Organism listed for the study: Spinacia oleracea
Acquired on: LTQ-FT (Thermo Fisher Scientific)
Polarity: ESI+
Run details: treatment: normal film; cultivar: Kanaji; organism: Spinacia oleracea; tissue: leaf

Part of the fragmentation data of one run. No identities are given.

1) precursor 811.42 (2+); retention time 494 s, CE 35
308.28 25
421.14 24
665.77 80
666.39 240
667.13 43
680.15 727
680.99 197
722.75 175
723.44 79
727.64 44
728.48 29
736.21 312
736.94 999
738.00 28
788.19 169
789.00 57
793.55 66
994.47 49
995.47 44
1065.49 52
1066.53 114
1067.61 28
1164.50 145
1165.52 216
1166.45 69
1221.45 89
1222.51 103
1223.51 36

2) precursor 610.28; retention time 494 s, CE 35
174.17 32
192.11 23
195.10 197
224.12 31
236.11 94
348.15 31
365.21 131
366.20 58
368.14 113
369.24 25
397.24 967
398.24 253
413.19 22
434.10 34
436.07 115
437.19 25
448.17 999
449.28 234
577.22 241
578.24 82
591.25 28
592.16 35

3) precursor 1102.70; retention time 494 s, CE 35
339.17 71
340.33 61
390.96 53
485.40 145
486.16 211
487.05 71
514.58 37
515.27 39
607.52 47
608.42 65
632.64 49
633.49 48
638.37 36
647.25 174
648.37 268
665.18 780
666.22 999
745.26 55
746.30 55
835.20 59
890.93 42
892.06 94
893.02 78
971.61 39
989.11 70
1043.64 47
1044.38 346
1084.59 474

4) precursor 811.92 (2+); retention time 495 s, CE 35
308.25 36
421.22 27
657.87 27
666.13 205
666.95 90
671.55 31
680.24 646
681.00 263
722.79 142
723.39 91
724.14 26
728.03 69
736.74 999
737.50 398
788.51 214
793.64 85
794.63 27
994.40 35
995.44 56
1065.42 39
1066.41 79
1067.42 31
1164.49 91
1165.50 259
1166.55 80
1221.55 42
1222.55 113
1223.49 56

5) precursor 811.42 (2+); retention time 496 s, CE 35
308.22 48
456.20 33
657.60 38
666.09 411
666.95 66
671.57 33
679.81 624
680.53 715
722.64 296
723.55 59
727.67 97
728.52 42
736.32 898
736.98 999
787.72 132
788.50 183
793.15 107
793.88 54
994.37 77
995.45 44
1065.40 162
1066.46 70
1164.45 351
1165.47 245
1166.51 74
1221.50 169
1222.51 130
1223.48 47

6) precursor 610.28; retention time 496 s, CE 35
174.24 32
192.19 24
195.09 170
196.21 21
224.21 30
236.31 80
336.24 25
365.20 121
366.22 50
368.21 98
369.14 25
397.25 917
398.25 228
434.13 32
436.17 116
437.16 30
448.21 999
449.30 239
577.26 215
578.26 87
592.20 24

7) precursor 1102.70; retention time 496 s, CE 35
339.18 73
372.40 52
391.08 32
392.75 31
485.36 236
486.36 217
487.24 62
505.42 32
514.33 34
536.09 42
537.23 47
607.21 117
608.35 84
633.22 43
647.46 276
648.25 205
665.22 599
666.22 999
712.40 33
746.25 28
834.75 38
892.41 81
893.30 38
971.45 43
989.45 43
1043.63 32
1044.39 269
1084.54 331

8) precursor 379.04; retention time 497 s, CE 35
310.00 577
310.99 999

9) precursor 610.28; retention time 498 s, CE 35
174.16 34
192.24 21
195.17 173
224.22 39
236.14 73
336.21 21
348.24 22
365.23 142
366.27 54
368.18 116
397.22 946
398.21 286
413.23 28
434.19 35
436.03 126
437.08 24
448.18 999
449.28 270
577.26 229
578.23 120
591.20 24
592.31 24

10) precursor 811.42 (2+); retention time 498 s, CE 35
308.16 53
538.22 37
666.06 402
666.91 67
679.83 626
680.48 746
681.49 39
713.81 41
722.33 152
723.00 217
727.68 110
728.57 43
736.30 922
736.99 999
788.09 263
788.97 63
793.19 138
794.09 52
994.38 92
995.43 46
1065.45 154
1066.46 92
1164.44 330
1165.41 253
1166.42 70
1221.52 172
1222.50 156
1223.54 45

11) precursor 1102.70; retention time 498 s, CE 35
339.16 121
372.22 35
391.25 39
392.26 41
485.28 174
486.33 263
487.30 63
504.25 61
505.22 52
537.05 42
599.40 49
607.31 67
608.29 68
632.28 35
638.21 35
647.22 200
648.36 221
665.18 849
666.24 999
746.24 45
875.25 33
892.37 102
893.49 81
971.29 41
989.43 61
1044.30 328
1084.01 42
1084.63 373

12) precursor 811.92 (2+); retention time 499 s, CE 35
308.21 36
666.23 232
667.00 85
671.93 25
680.24 700
681.03 255
723.00 278
727.75 40
728.39 67
736.79 999
737.48 421
780.39 24
788.25 142
788.91 103
793.57 103
794.57 46
994.46 38
995.39 53
996.47 27
1065.47 51
1066.42 98
1067.42 38
1164.46 104
1165.50 270
1166.50 95
1221.50 51
1222.47 125
1223.52 66
